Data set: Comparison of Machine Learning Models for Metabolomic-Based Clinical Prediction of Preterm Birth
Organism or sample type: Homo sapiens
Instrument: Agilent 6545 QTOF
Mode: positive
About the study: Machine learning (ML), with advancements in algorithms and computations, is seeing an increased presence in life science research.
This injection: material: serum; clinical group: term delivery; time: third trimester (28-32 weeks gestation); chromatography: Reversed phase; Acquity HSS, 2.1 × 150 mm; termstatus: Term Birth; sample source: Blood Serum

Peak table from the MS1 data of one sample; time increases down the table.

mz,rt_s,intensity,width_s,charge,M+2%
934.551,307,4.6e2,17,2,-
167.107,307,3.9e2,2,-,-
91.504,307,3.7e2,12,-,-
125.096,307,3.7e2,3,-,-
125.541,307,3.5e2,2,-,-
336.140,307,3.2e2,4,-,-
988.581,308,3.3e2,4,-,-
811.477,308,3.2e2,16,-,-
483.293,308,6.4e2,3,-,-
913.543,308,3.9e2,20,-,-
594.360,309,4.9e2,4,-,-
300.216,309,8.7e2,3,-,-
109.101,309,7.4e2,4,-,-
88.932,309,3.6e2,25,-,-
223.130,309,3.2e2,3,-,-
251.088,310,1.1e3,3,-,-
157.133,310,4.6e2,2,-,-
974.568,310,3.3e2,19,-,-
283.114,310,4.1e2,7,-,-
885.522,310,3.9e2,20,-,-
269.099,310,1.3e3,3,-,-
237.157,310,1.1e3,3,-,-
313.160,310,3.4e2,6,-,-
990.085,311,3.8e2,12,2,-
923.544,311,3.2e2,3,-,-
583.329,311,7.8e2,3,-,-
150.091,311,6.5e2,5,-,-
406.215,311,6.3e2,3,-,-
405.209,311,6.1e2,7,-,-
848.500,311,5.0e2,7,-,-
922.879,311,3.7e2,9,-,-
608.376,311,3.1e2,1,-,-
240.121,312,7.1e2,3,-,-
131.085,312,6.1e2,3,-,-
157.084,312,3.9e2,35,-,-
164.104,312,6.2e2,3,-,-
107.513,313,5.5e2,3,-,-
210.111,313,3.8e2,3,-,-
553.318,313,3.8e2,3,-,-
988.582,313,3.3e2,3,-,-
88.509,313,3.1e2,9,-,-
135.044,313,7.6e2,3,-,-
167.107,313,3.8e2,5,-,-
317.192,313,1.5e3,9,-,-
263.125,313,7.8e2,4,-,-
212.062,313,7.4e2,4,-,-
245.117,313,3.4e2,3,-,-
594.360,314,3.1e2,2,-,-
194.118,314,3.1e2,2,-,-
269.136,315,1.3e3,8,-,-
207.159,315,1.0e3,11,-,-
217.106,315,3.8e2,3,-,-
123.057,315,6.2e2,12,-,-
316.172,315,6.2e2,6,-,-
710.777,315,6.2e2,4,-,-
717.758,315,1.8e3,3,2,-
698.784,315,1.8e3,4,2,-
299.182,315,6.6e2,7,-,-
283.151,315,4.2e2,3,-,-
731.758,315,4.0e2,2,-,-
720.766,316,1.7e3,4,2,-
283.114,316,1.3e3,4,-,-
725.743,316,5.2e2,4,2,-
243.120,316,5.1e2,9,-,-
241.140,316,3.2e2,4,-,-
291.111,316,1.3e3,11,-,-
222.110,316,5.3e2,4,-,-
428.229,316,3.8e2,2,-,-
297.130,317,9.0e2,4,-,-
279.120,317,1.3e3,4,-,-
206.115,317,1.1e3,4,-,-
103.955,317,5.2e2,54,-,-
186.149,317,4.9e2,6,-,-
497.308,317,4.1e2,9,-,-
386.240,318,6.1e2,5,-,-
996.588,318,4.3e2,14,-,-
231.158,318,1.9e3,3,-,-
329.156,318,9.0e2,7,-,-
313.160,318,3.3e2,3,-,-
208.130,318,1.6e3,6,-,-
295.151,318,1.2e3,11,-,-
253.104,318,8.8e2,6,-,-
144.061,318,6.4e2,3,-,-
139.112,318,3.2e2,2,-,-
184.206,319,3.6e2,2,-,-
331.172,320,3.4e2,3,-,-
479.281,320,1.7e3,7,1,-
450.242,320,4.1e2,3,-,-
265.104,320,4.0e2,22,-,-
104.008,320,3.8e2,11,-,-
231.023,321,1.8e3,3,-,-
223.093,321,1.1e3,8,-,-
267.156,321,8.1e2,4,-,-
197.078,321,5.8e2,3,-,-
321.129,321,5.3e2,12,-,-
221.114,321,1.1e3,6,-,-
327.177,321,5.5e2,11,-,-
245.114,321,4.9e2,5,-,-
449.234,321,5.0e2,8,-,-
325.125,322,1.1e3,4,-,-
